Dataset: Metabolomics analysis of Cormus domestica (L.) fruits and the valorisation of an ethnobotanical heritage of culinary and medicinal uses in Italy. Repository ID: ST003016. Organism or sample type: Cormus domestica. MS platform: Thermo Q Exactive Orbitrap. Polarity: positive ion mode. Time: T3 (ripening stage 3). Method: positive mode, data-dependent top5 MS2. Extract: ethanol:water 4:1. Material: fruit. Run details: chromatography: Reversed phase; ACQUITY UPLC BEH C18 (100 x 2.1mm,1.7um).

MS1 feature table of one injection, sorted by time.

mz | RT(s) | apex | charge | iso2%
125.096 | 292 | 2.4e6 | - | -
230.175 | 292 | 2.1e6 | - | -
205.107 | 292 | 1.5e6 | - | -
187.096 | 292 | 1.3e6 | - | -
173.081 | 292 | 1.0e6 | - | -
155.070 | 292 | 9.6e5 | - | -
417.209 | 292 | 4.9e5 | - | -
139.075 | 293 | 4.7e6 | 1 | -
274.201 | 293 | 4.1e6 | - | -
111.080 | 293 | 3.3e6 | - | -
167.107 | 293 | 3.1e6 | 1 | -
285.131 | 293 | 3.1e6 | 1 | -
244.154 | 293 | 2.8e6 | - | -
279.120 | 293 | 2.5e6 | - | -
246.170 | 293 | 2.4e6 | - | -
167.070 | 293 | 2.0e6 | - | -
297.131 | 293 | 1.8e6 | - | -
153.127 | 293 | 1.6e6 | - | -
162.991 | 293 | 1.3e6 | - | -
229.143 | 293 | 1.2e6 | - | -
135.117 | 293 | 1.2e6 | - | -
147.117 | 293 | 1.1e6 | - | -
193.122 | 293 | 7.9e5 | - | -
199.096 | 293 | 6.8e5 | - | -
255.084 | 293 | 5.3e5 | - | -
223.094 | 294 | 3.7e6 | 1 | -
373.183 | 294 | 1.3e6 | - | -
201.112 | 294 | 7.7e5 | - | -
305.066 | 295 | 2.7e6 | 1 | -
239.089 | 295 | 2.5e6 | 1 | -
116.107 | 295 | 1.2e6 | - | -
489.100 | 295 | 1.1e6 | - | -
297.167 | 295 | 8.5e5 | - | -
253.141 | 295 | 3.2e6 | - | -
211.094 | 295 | 2.1e6 | - | -
253.104 | 295 | 2.0e6 | 1 | -
199.130 | 295 | 6.7e5 | - | -
273.131 | 295 | 5.1e5 | - | -
251.089 | 296 | 6.0e6 | - | -
134.996 | 296 | 5.0e6 | - | -
437.236 | 296 | 4.6e6 | - | -
432.280 | 296 | 3.5e6 | - | -
246.134 | 296 | 2.4e6 | - | -
229.107 | 296 | 2.1e6 | - | -
292.231 | 296 | 1.8e6 | - | -
451.215 | 296 | 1.5e6 | - | -
415.254 | 296 | 1.2e6 | - | -
303.222 | 296 | 8.4e5 | - | -
209.153 | 296 | 6.6e5 | - | -
263.125 | 296 | 5.8e5 | - | -
275.168 | 296 | 5.4e5 | - | -
311.194 | 297 | 2.5e6 | - | -
465.194 | 297 | 1.3e6 | - | -
460.239 | 297 | 1.0e6 | - | -
114.091 | 298 | 4.8e6 | - | -
257.172 | 298 | 1.8e6 | - | -
260.233 | 298 | 1.3e6 | - | -
253.131 | 298 | 1.2e6 | - | -
411.162 | 298 | 9.1e5 | - | -
235.190 | 298 | 6.4e5 | - | -
353.157 | 299 | 1.2e6 | - | -
179.107 | 299 | 8.1e5 | - | -
199.169 | 299 | 6.5e5 | - | -
294.191 | 299 | 4.4e6 | 1 | -
170.117 | 299 | 4.1e6 | - | -
211.133 | 299 | 2.5e6 | - | -
188.128 | 299 | 2.2e6 | - | -
255.122 | 299 | 2.0e6 | - | -
115.039 | 299 | 1.7e6 | - | -
287.089 | 299 | 1.7e6 | - | -
274.201 | 299 | 1.3e6 | - | -
266.160 | 299 | 1.3e6 | - | -
181.122 | 299 | 1.3e6 | - | -
291.120 | 299 | 1.0e6 | - | -
300.180 | 299 | 7.9e5 | - | -
202.144 | 299 | 7.1e5 | - | -
219.099 | 299 | 6.9e5 | - | -
231.123 | 299 | 5.0e5 | - | -
210.110 | 300 | 4.1e6 | - | -
400.218 | 300 | 3.0e6 | - | -
277.105 | 300 | 2.2e6 | - | -
163.039 | 300 | 1.5e6 | - | -
597.143 | 300 | 1.2e6 | - | -
131.034 | 300 | 1.1e6 | - | -
375.199 | 300 | 1.0e6 | - | -
195.065 | 300 | 1.0e6 | - | -
415.194 | 300 | 9.0e5 | - | -
291.097 | 301 | 4.4e6 | 1 | -
274.165 | 301 | 3.4e6 | - | -
302.196 | 301 | 2.5e6 | 1 | -
127.075 | 301 | 2.1e6 | - | -
209.078 | 301 | 2.0e6 | - | -
313.079 | 301 | 2.0e6 | - | -
257.138 | 301 | 1.3e6 | - | -
187.097 | 301 | 1.3e6 | - | -
162.991 | 301 | 1.3e6 | - | -
221.114 | 301 | 1.2e6 | - | -
295.094 | 301 | 5.1e5 | - | -
265.105 | 302 | 2.7e6 | 1 | -
207.138 | 302 | 1.2e6 | - | -
247.130 | 302 | 6.0e5 | - | -
213.112 | 302 | 5.0e5 | - | -
111.117 | 303 | 1.8e6 | - | -
273.076 | 303 | 1.2e6 | - | -
457.110 | 303 | 1.1e6 | - | -
167.107 | 303 | 9.5e5 | - | -
313.162 | 303 | 6.5e6 | 1 | -
285.131 | 303 | 5.4e6 | - | -
563.210 | 303 | 4.4e6 | 1 | -
366.212 | 303 | 3.1e6 | - | -
133.101 | 303 | 1.4e6 | - | -
331.154 | 303 | 1.1e6 | - | -
387.141 | 303 | 1.1e6 | - | -
267.168 | 303 | 9.9e5 | - | -
308.207 | 303 | 8.1e5 | - | -
558.254 | 303 | 7.8e5 | - | -
251.125 | 304 | 5.6e6 | 1 | -
274.201 | 304 | 1.3e6 | - | -
307.115 | 304 | 9.6e5 | - | -
198.128 | 304 | 6.1e5 | - | -
145.122 | 304 | 5.8e5 | - | -
173.985 | 305 | 2.7e6 | - | -
435.128 | 305 | 1.4e6 | - | -
127.112 | 305 | 9.8e5 | - | -
299.147 | 305 | 6.1e5 | - | -
434.202 | 306 | 5.0e6 | - | -
264.144 | 306 | 4.1e6 | 1 | -
237.110 | 306 | 3.0e6 | - | -
438.085 | 306 | 1.3e6 | - | -
260.186 | 306 | 9.8e5 | - | -
153.055 | 306 | 6.8e5 | - | -
139.953 | 306 | 5.7e5 | - | -
257.042 | 307 | 1.7e6 | - | -
299.183 | 307 | 1.1e6 | - | -
357.152 | 307 | 9.9e5 | - | -
303.039 | 307 | 7.8e5 | - | -
173.153 | 307 | 6.1e6 | - | -
278.211 | 307 | 4.5e6 | - | -
341.157 | 307 | 3.9e6 | 1 | -
155.143 | 307 | 2.1e6 | - | -
355.173 | 307 | 1.4e6 | - | -
137.132 | 307 | 1.2e6 | - | -
295.115 | 307 | 1.1e6 | - | -
191.164 | 307 | 1.1e6 | - | -
331.173 | 307 | 9.0e5 | - | -
336.202 | 307 | 6.7e5 | - | -
313.126 | 307 | 4.9e5 | - | -
283.152 | 308 | 5.0e6 | 1 | -
279.120 | 308 | 2.9e6 | 1 | -
274.165 | 308 | 1.0e6 | - | -
146.060 | 308 | 1.0e6 | - | -
306.227 | 308 | 5.5e5 | - | -
218.139 | 309 | 2.9e6 | - | -
405.173 | 309 | 1.6e6 | - | -
155.106 | 309 | 1.5e6 | - | -
215.128 | 309 | 1.4e6 | - | -
246.170 | 309 | 1.3e6 | - | -
253.141 | 309 | 1.2e6 | - | -
279.170 | 309 | 1.1e6 | - | -
294.191 | 310 | 5.3e6 | 1 | -
476.306 | 310 | 3.3e6 | - | -
481.262 | 310 | 3.2e6 | - | -
197.117 | 310 | 2.4e6 | - | -
266.160 | 310 | 1.6e6 | - | -
201.112 | 310 | 1.5e6 | - | -
287.089 | 310 | 1.2e6 | - | -
387.199 | 310 | 8.6e5 | - | -
257.172 | 310 | 6.6e5 | - | -
245.138 | 310 | 5.2e5 | - | -
457.110 | 311 | 1.5e6 | - | -
509.220 | 311 | 1.5e6 | - | -
273.076 | 311 | 1.5e6 | - | -
495.241 | 311 | 1.3e6 | - | -
504.265 | 311 | 1.2e6 | - | -
169.086 | 312 | 3.2e6 | 1 | -
309.131 | 312 | 2.3e6 | 1 | -
517.225 | 312 | 1.9e6 | - | -
512.270 | 312 | 6.9e5 | - | -
332.207 | 312 | 6.6e5 | - | -
351.141 | 312 | 4.9e5 | - | -
297.131 | 312 | 1.8e6 | - | -
389.217 | 312 | 1.0e6 | - | -
171.138 | 312 | 7.5e5 | - | -
167.107 | 313 | 6.2e6 | 1 | -
249.110 | 313 | 3.3e6 | - | -
227.128 | 313 | 3.1e6 | 1 | -
364.196 | 313 | 2.9e6 | - | -
121.101 | 313 | 2.1e6 | - | -
255.156 | 313 | 2.1e6 | - | -
411.199 | 313 | 1.3e6 | - | -
209.153 | 313 | 1.1e6 | - | -
272.186 | 313 | 9.5e5 | - | -
202.144 | 314 | 1.0e6 | - | -
244.154 | 314 | 7.6e5 | - | -
438.257 | 314 | 7.5e5 | - | -
149.096 | 314 | 7.2e5 | - | -
406.231 | 314 | 6.1e5 | - | -
115.039 | 315 | 1.5e6 | - | -
279.170 | 315 | 1.3e6 | - | -
357.152 | 315 | 1.0e6 | - | -
109.101 | 316 | 5.8e6 | 1 | -
290.196 | 316 | 4.4e6 | 1 | -
213.109 | 316 | 4.0e6 | - | -
262.165 | 316 | 2.2e6 | 1 | -
127.112 | 316 | 2.1e6 | - | -
461.199 | 316 | 1.1e6 | - | -
172.133 | 316 | 1.0e6 | - | -
345.131 | 316 | 9.1e5 | - | -
324.202 | 316 | 8.8e5 | - | -
283.094 | 316 | 8.3e5 | - | -
352.233 | 316 | 5.4e5 | - | -
194.115 | 316 | 5.1e5 | - | -
409.183 | 316 | 4.9e5 | - | -
285.131 | 316 | 4.5e6 | - | -
345.152 | 316 | 1.6e6 | - | -
419.225 | 316 | 1.2e6 | - | -
283.225 | 316 | 8.1e5 | - | -
308.207 | 316 | 6.5e5 | - | -
207.138 | 316 | 6.1e5 | - | -
337.126 | 316 | 5.9e5 | - | -
182.190 | 316 | 5.4e5 | - | -
253.104 | 317 | 1.8e6 | - | -
265.141 | 317 | 1.0e6 | - | -
197.117 | 318 | 3.3e6 | - | -
219.099 | 318 | 1.9e6 | - | -
115.039 | 318 | 1.6e6 | - | -
143.034 | 318 | 1.3e6 | - | -
523.346 | 318 | 1.3e6 | - | -
281.100 | 318 | 1.0e6 | - | -
491.320 | 318 | 8.7e5 | - | -
276.144 | 318 | 6.9e5 | - | -
242.175 | 318 | 6.0e5 | - | -
435.090 | 319 | 6.3e6 | - | -
163.039 | 319 | 4.1e6 | - | -
131.034 | 319 | 3.8e6 | - | -
430.134 | 319 | 3.3e6 | - | -
215.055 | 319 | 2.6e6 | - | -
211.130 | 319 | 2.3e6 | - | -
195.065 | 319 | 1.5e6 | - | -
225.112 | 319 | 1.4e6 | - | -
233.066 | 319 | 1.2e6 | - | -
261.110 | 319 | 1.1e6 | - | -
428.119 | 319 | 9.8e5 | - | -
469.338 | 319 | 9.2e5 | - | -
256.154 | 319 | 8.7e5 | - | -
288.180 | 319 | 8.7e5 | - | -
284.186 | 319 | 8.3e5 | - | -
279.157 | 319 | 8.0e5 | - | -
413.108 | 319 | 6.5e5 | - | -
155.143 | 319 | 4.9e5 | - | -
213.146 | 320 | 1.7e6 | - | -
359.764 | 320 | 1.6e6 | - | -
433.074 | 320 | 1.1e6 | - | -
299.183 | 320 | 9.4e5 | - | -
331.136 | 320 | 6.4e5 | - | -
269.099 | 320 | 6.4e5 | - | -
348.773 | 321 | 2.3e6 | 2 | -
413.178 | 321 | 7.1e5 | - | -
369.152 | 321 | 3.2e6 | - | -
491.299 | 321 | 1.3e6 | - | -
227.175 | 321 | 1.2e6 | - | -
173.153 | 321 | 6.1e5 | - | -
498.401 | 322 | 5.0e6 | 1 | -
470.370 | 322 | 2.7e6 | - | -
525.288 | 322 | 2.4e6 | - | -
239.089 | 322 | 1.6e6 | - | -
215.128 | 322 | 9.6e5 | - | -
232.154 | 323 | 2.8e6 | - | -
260.186 | 323 | 2.4e6 | - | -
181.122 | 323 | 1.6e6 | - | -
171.102 | 323 | 1.2e6 | - | -
157.086 | 323 | 1.0e6 | - | -
553.246 | 323 | 9.7e5 | - | -
199.133 | 323 | 5.4e5 | - | -
285.131 | 324 | 3.5e6 | - | -
197.078 | 324 | 1.9e6 | - | -
195.062 | 324 | 1.3e6 | - | -
357.152 | 324 | 1.2e6 | - | -
503.210 | 324 | 1.2e6 | - | -
337.162 | 324 | 1.1e6 | - | -
287.146 | 324 | 1.0e6 | - | -
311.146 | 325 | 2.5e6 | - | -
343.136 | 325 | 2.3e6 | - | -
221.115 | 325 | 1.8e6 | - | -
211.094 | 325 | 1.4e6 | - | -
290.196 | 325 | 1.2e6 | - | -
417.173 | 325 | 1.0e6 | - | -
373.183 | 325 | 8.7e5 | - | -
338.181 | 325 | 8.6e5 | - | -
292.723 | 325 | 3.5e6 | - | -
584.438 | 325 | 2.7e6 | - | -
162.991 | 325 | 1.4e6 | - | -
336.201 | 325 | 8.4e5 | - | -
364.233 | 325 | 5.9e5 | - | -
357.131 | 325 | 5.2e5 | - | -
399.199 | 326 | 6.3e6 | 1 | -
134.996 | 326 | 5.4e6 | - | -
377.217 | 326 | 1.7e6 | - | -
215.164 | 326 | 1.0e6 | - | -
297.131 | 326 | 9.8e5 | - | -
90.977 | 326 | 8.2e5 | - | -
197.153 | 326 | 7.9e5 | - | -
244.191 | 326 | 5.0e5 | - | -
173.985 | 327 | 2.7e6 | - | -
281.099 | 327 | 2.1e6 | - | -
345.131 | 327 | 1.1e6 | - | -
352.233 | 327 | 1.1e6 | - | -
232.191 | 327 | 8.0e5 | - | -
324.201 | 327 | 8.0e5 | - | -
276.144 | 327 | 5.5e5 | - | -
209.115 | 328 | 6.5e6 | 1 | -
371.167 | 328 | 4.2e6 | - | -
274.201 | 328 | 3.1e6 | - | -
246.170 | 328 | 2.7e6 | - | -
229.143 | 328 | 2.5e6 | - | -
187.133 | 328 | 2.2e6 | - | -
453.173 | 328 | 1.5e6 | - | -
193.122 | 328 | 1.3e6 | - | -
327.141 | 328 | 1.2e6 | - | -
267.099 | 328 | 5.8e5 | - | -
369.152 | 329 | 2.1e6 | - | -
411.199 | 329 | 1.1e6 | - | -
327.178 | 330 | 8.1e5 | - | -
129.127 | 330 | 5.2e5 | - | -
487.215 | 330 | 6.3e6 | 1 | -
268.041 | 330 | 2.5e6 | 2 | -
951.179 | 330 | 2.4e6 | 1 | -
301.034 | 330 | 2.3e6 | 1 | -
272.542 | 330 | 1.7e6 | - | -
339.141 | 330 | 1.6e6 | - | -
115.039 | 330 | 1.5e6 | - | -
267.159 | 330 | 8.1e5 | - | -
503.058 | 330 | 7.7e5 | - | -
141.127 | 330 | 7.2e5 | - | -
549.055 | 330 | 6.7e5 | - | -
261.034 | 330 | 5.3e5 | - | -
260.185 | 331 | 5.0e6 | 1 | -
232.154 | 331 | 2.4e6 | - | -
389.178 | 331 | 2.1e6 | - | -
97.065 | 331 | 1.6e6 | - | -
205.143 | 331 | 1.4e6 | - | -
207.099 | 331 | 1.4e6 | - | -
215.128 | 331 | 1.3e6 | - | -
162.991 | 331 | 1.3e6 | - | -
289.164 | 331 | 1.1e6 | - | -
485.068 | 331 | 8.1e5 | - | -
253.083 | 331 | 6.0e5 | - | -
281.136 | 332 | 1.9e6 | - | -
635.252 | 332 | 7.1e5 | - | -
345.152 | 333 | 3.1e6 | - | -
569.314 | 333 | 1.8e6 | - | -
333.043 | 333 | 5.8e5 | - | -
441.209 | 333 | 5.5e5 | - | -
597.230 | 333 | 5.3e5 | - | -
299.183 | 333 | 5.0e5 | - | -
325.057 | 334 | 2.7e6 | 2 | -
334.063 | 334 | 2.3e6 | - | -
258.170 | 334 | 1.5e6 | - | -
286.201 | 334 | 1.2e6 | - | -
397.183 | 334 | 8.0e5 | - | -
325.126 | 334 | 1.3e6 | - | -
285.167 | 334 | 9.3e5 | - | -
631.127 | 334 | 7.2e5 | - | -
359.167 | 334 | 6.4e5 | - | -
348.201 | 334 | 5.9e5 | - | -
317.069 | 334 | 5.6e5 | - | -
315.180 | 334 | 5.3e5 | - | -
153.127 | 335 | 2.4e6 | - | -
399.199 | 335 | 1.6e6 | - | -
129.091 | 335 | 1.3e6 | - | -
305.136 | 335 | 8.9e5 | - | -
339.178 | 335 | 5.5e5 | - | -
341.157 | 336 | 4.8e6 | 1 | -
249.109 | 336 | 2.8e6 | - | -
211.094 | 336 | 2.7e6 | - | -
271.151 | 336 | 2.7e6 | - | -
343.173 | 336 | 1.4e6 | - | -
140.068 | 336 | 1.3e6 | - | -
415.194 | 336 | 1.3e6 | - | -
235.094 | 336 | 1.2e6 | - | -
162.991 | 336 | 1.1e6 | - | -
383.167 | 336 | 8.5e5 | - | -
272.185 | 336 | 8.1e5 | - | -
213.112 | 336 | 8.0e5 | - | -
244.154 | 336 | 6.2e5 | - | -
134.996 | 337 | 5.4e6 | - | -
257.172 | 337 | 2.8e6 | - | -
364.233 | 337 | 5.9e5 | - | -
173.985 | 338 | 2.8e6 | - | -
263.125 | 338 | 1.9e6 | 1 | -
332.258 | 338 | 1.2e6 | - | -
339.767 | 338 | 9.3e5 | - | -
435.128 | 338 | 8.9e5 | - | -
241.143 | 338 | 8.4e5 | - | -
273.076 | 338 | 7.7e5 | - | -
457.110 | 338 | 6.7e5 | - | -
235.190 | 338 | 5.7e5 | - | -
357.131 | 338 | 5.2e5 | - | -
395.167 | 339 | 3.4e6 | - | -
277.141 | 339 | 1.8e6 | - | -
